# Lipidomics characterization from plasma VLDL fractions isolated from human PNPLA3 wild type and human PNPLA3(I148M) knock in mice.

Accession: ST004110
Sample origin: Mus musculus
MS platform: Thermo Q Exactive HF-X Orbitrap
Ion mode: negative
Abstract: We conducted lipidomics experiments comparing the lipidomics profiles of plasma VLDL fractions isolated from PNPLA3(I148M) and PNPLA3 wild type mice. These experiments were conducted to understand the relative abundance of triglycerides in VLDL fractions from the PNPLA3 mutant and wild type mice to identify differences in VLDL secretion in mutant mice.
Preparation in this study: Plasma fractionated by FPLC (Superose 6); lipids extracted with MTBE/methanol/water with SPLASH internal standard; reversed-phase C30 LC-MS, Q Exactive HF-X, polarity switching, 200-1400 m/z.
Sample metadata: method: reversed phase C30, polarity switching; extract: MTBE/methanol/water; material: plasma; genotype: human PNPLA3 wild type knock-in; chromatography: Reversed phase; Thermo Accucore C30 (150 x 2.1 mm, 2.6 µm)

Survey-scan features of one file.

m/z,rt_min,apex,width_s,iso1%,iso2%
492.8558,19.94,6.8e4,9,-,-
537.5259,19.95,1.8e5,35,-,-
228.9638,19.95,7.4e4,8,-,-
365.1350,19.95,6.7e4,5,-,-
257.1255,19.95,5.5e4,9,-,-
273.1205,19.96,1.2e5,49,-,-
264.9344,19.96,1.0e5,28,-,-
250.1590,19.96,9.7e4,34,-,-
244.1067,19.96,8.3e4,16,-,-
709.6469,19.98,1.0e5,36,-,-
213.0991,19.98,7.7e4,34,-,-
514.9221,19.98,7.3e4,5,-,-
793.6301,19.99,9.6e4,9,-,-
538.5293,19.99,9.0e4,10,-,-
566.5603,19.99,7.3e4,9,-,-
521.9144,20.01,8.2e4,5,-,-
386.1298,20.04,8.9e4,9,-,-
225.8969,20.04,7.9e4,8,-,-
262.0751,20.04,7.8e4,5,-,-
482.9575,20.04,7.7e4,35,-,-
375.1645,20.04,7.6e4,8,-,-
229.1075,20.04,6.8e4,10,-,-
228.9814,20.04,6.2e4,17,-,-
236.1056,20.04,6.1e4,10,-,-
569.5144,20.05,1.1e5,15,-,-
266.9104,20.05,1.1e5,55,-,-
374.9072,20.05,5.6e4,4,-,-
513.4518,20.07,1.1e5,15,-,-
230.0412,20.07,8.7e4,143,-,-
203.0205,20.07,7.5e4,10,-,-
736.5858,20.08,1.1e5,4,-,-
595.5683,20.10,1.2e5,28,-,-
852.9648,20.10,7.9e4,36,-,-
384.0838,20.10,6.8e4,8,-,-
344.0907,20.10,6.0e4,18,-,-
579.5730,20.11,9.8e4,17,-,-
333.9383,20.11,7.6e4,11,-,-
243.1028,20.13,8.1e4,5,-,-
568.8931,20.13,7.6e4,22,-,-
442.8944,20.13,7.5e4,6,-,-
539.5055,20.13,7.3e4,10,-,-
208.0494,20.13,6.0e4,14,-,-
204.9699,20.14,1.0e5,22,-,-
205.0519,20.14,5.3e4,4,-,-
262.1238,20.15,6.9e4,9,-,-
524.5136,20.15,5.9e4,5,-,-
540.8581,20.17,1.3e5,7,-,-
276.1037,20.17,7.5e4,7,-,-
623.5997,20.17,7.1e4,25,-,-
239.1292,20.17,5.7e4,7,-,-
731.6229,20.18,1.0e5,28,-,-
374.9069,20.18,8.0e4,5,-,-
300.9764,20.18,7.1e4,10,-,-
386.1299,20.20,8.5e4,9,-,-
249.1204,20.20,7.7e4,8,-,-
236.9297,20.21,1.7e5,22,-,-
317.9656,20.21,1.3e5,26,-,-
264.9344,20.23,1.1e5,16,-,-
607.6055,20.23,8.4e4,9,-,-
248.9281,20.23,7.8e4,7,-,-
313.0466,20.24,9.5e4,64,-,-
230.0412,20.26,9.3e4,9,-,-
397.3689,20.26,7.9e4,16,-,-
852.9651,20.29,1.0e5,16,-,-
719.5873,20.30,9.6e4,36,-,-
236.1056,20.30,9.0e4,19,-,-
207.9309,20.30,8.0e4,10,-,-
567.5366,20.32,1.2e5,46,-,-
514.8934,20.32,8.6e4,15,-,-
667.6240,20.32,8.2e4,19,-,-
426.9515,20.33,8.7e4,7,-,-
489.9300,20.33,7.8e4,11,-,-
224.8074,20.34,1.6e5,58,-,-
798.6072,20.34,9.4e4,11,-,-
793.6298,20.34,8.8e4,14,-,-
212.9106,20.34,8.6e4,4,-,-
508.8944,20.34,7.8e4,11,-,-
737.5808,20.34,6.5e4,6,-,-
229.1084,20.34,6.2e4,7,-,-
362.9415,20.36,9.7e4,13,-,-
510.8829,20.36,8.2e4,6,-,-
367.9071,20.36,7.7e4,12,-,-
490.8587,20.36,7.6e4,8,-,-
521.9143,20.40,9.1e4,19,-,-
344.0909,20.40,8.4e4,8,-,-
411.3855,20.40,8.4e4,15,-,-
346.9973,20.40,7.9e4,7,-,-
695.6565,20.40,7.3e4,11,-,-
244.1067,20.40,6.9e4,25,-,-
457.1672,20.42,9.3e4,28,-,-
307.1094,20.42,8.7e4,8,-,-
231.0485,20.42,8.1e4,62,-,-
551.5416,20.43,1.6e5,54,-,-
294.1795,20.43,8.4e4,19,-,-
238.0080,20.43,6.5e4,7,-,-
212.9877,20.45,8.0e4,25,-,-
480.9592,20.45,5.6e4,11,-,-
315.1423,20.46,8.1e4,14,-,-
371.1687,20.46,7.4e4,7,-,-
255.1098,20.46,6.9e4,16,-,-
